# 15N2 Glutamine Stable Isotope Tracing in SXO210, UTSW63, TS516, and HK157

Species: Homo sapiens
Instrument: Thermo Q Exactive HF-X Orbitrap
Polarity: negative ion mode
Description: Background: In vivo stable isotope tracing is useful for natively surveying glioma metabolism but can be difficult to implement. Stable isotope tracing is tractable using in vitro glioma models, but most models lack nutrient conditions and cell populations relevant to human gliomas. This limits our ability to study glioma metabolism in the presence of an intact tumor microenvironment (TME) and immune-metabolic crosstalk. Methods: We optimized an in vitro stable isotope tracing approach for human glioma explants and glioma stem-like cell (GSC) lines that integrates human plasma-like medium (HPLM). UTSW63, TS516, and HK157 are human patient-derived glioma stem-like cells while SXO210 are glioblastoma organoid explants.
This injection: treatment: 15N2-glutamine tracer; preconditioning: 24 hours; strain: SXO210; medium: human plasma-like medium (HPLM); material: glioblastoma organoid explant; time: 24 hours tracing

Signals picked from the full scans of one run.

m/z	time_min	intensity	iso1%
534.887	13.62	4.6e4	-
121.027	13.64	2.1e5	-
246.981	13.64	1.3e5	-
127.897	13.64	8.7e4	-
126.019	13.64	8.7e4	-
181.014	13.64	8.7e4	-
121.021	13.64	5.6e4	-
90.010	13.64	5.3e4	-
94.993	13.66	5.9e5	-
117.056	13.66	1.0e5	-
434.928	13.66	7.9e4	-
180.088	13.66	6.1e4	-
232.924	13.68	4.6e5	-
286.912	13.68	1.0e5	-
174.947	13.68	8.6e4	-
238.108	13.68	6.1e4	-
204.913	13.68	5.1e4	-
138.027	13.68	4.9e4	-
259.920	13.68	4.6e4	-
362.906	13.68	3.9e4	-
128.035	13.70	5.2e5	-
142.996	13.70	1.7e5	-
85.004	13.70	1.6e5	-
164.035	13.70	6.8e4	-
141.048	13.70	5.4e4	-
137.035	13.70	5.3e4	-
313.053	13.70	5.1e4	-
156.944	13.70	5.0e4	-
260.976	13.70	4.6e4	-
165.001	13.72	2.2e5	-
199.170	13.72	1.2e5	-
284.978	13.72	8.5e4	-
165.045	13.72	5.8e4	-
155.947	13.72	5.7e4	-
194.956	13.72	4.8e4	-
418.902	13.72	4.1e4	-
99.045	13.72	4.0e4	-
84.009	13.72	4.0e4	-
173.000	13.72	3.8e4	-
340.924	13.74	1.2e5	-
194.910	13.74	9.2e4	-
134.047	13.74	8.7e4	-
351.012	13.74	8.1e4	-
164.994	13.74	6.8e4	-
234.921	13.74	5.2e4	-
177.040	13.74	4.9e4	-
71.014	13.74	4.8e4	-
101.080	13.74	4.2e4	-
241.144	13.74	4.0e4	-
179.058	13.74	3.8e4	-
77.040	13.75	2.4e5	-
161.045	13.75	7.4e4	-
291.083	13.75	6.5e4	-
164.940	13.75	6.5e4	-
136.040	13.75	4.4e4	-
115.015	13.75	4.2e4	-
199.134	13.75	4.2e4	-
165.024	13.77	5.1e5	-
142.020	13.77	1.6e5	-
126.031	13.77	8.1e4	-
474.866	13.77	6.6e4	-
137.035	13.77	6.4e4	-
123.020	13.77	6.0e4	-
116.072	13.77	5.6e4	-
123.056	13.77	5.4e4	-
276.847	13.77	5.2e4	-
195.910	13.77	4.4e4	-
94.993	13.79	6.0e5	-
302.948	13.79	8.4e4	-
147.030	13.79	7.1e4	-
274.948	13.79	6.4e4	-
358.838	13.79	4.2e4	-
181.009	13.81	2.3e5	-
145.050	13.81	9.0e4	-
309.171	13.81	8.8e4	-
155.038	13.81	6.6e4	-
78.919	13.81	6.4e4	-
131.071	13.81	5.2e4	-
282.207	13.81	5.0e4	-
165.056	13.83	2.2e5	-
260.873	13.83	1.3e5	-
140.986	13.83	9.3e4	-
154.014	13.83	6.4e4	-
328.984	13.83	4.7e4	-
263.012	13.83	4.6e4	-
143.071	13.85	1.5e5	-
119.031	13.85	9.3e4	-
334.969	13.85	6.2e4	-
164.998	13.85	5.5e4	-
118.969	13.85	5.0e4	-
241.217	13.85	4.8e4	-
388.892	13.87	2.0e5	-
223.020	13.87	1.3e5	-
112.040	13.87	5.3e4	-
121.054	13.89	2.5e5	-
143.035	13.89	9.0e4	-
344.958	13.89	6.7e4	-
137.035	13.89	6.1e4	-
119.042	13.89	4.1e4	-
123.902	13.91	4.1e5	-
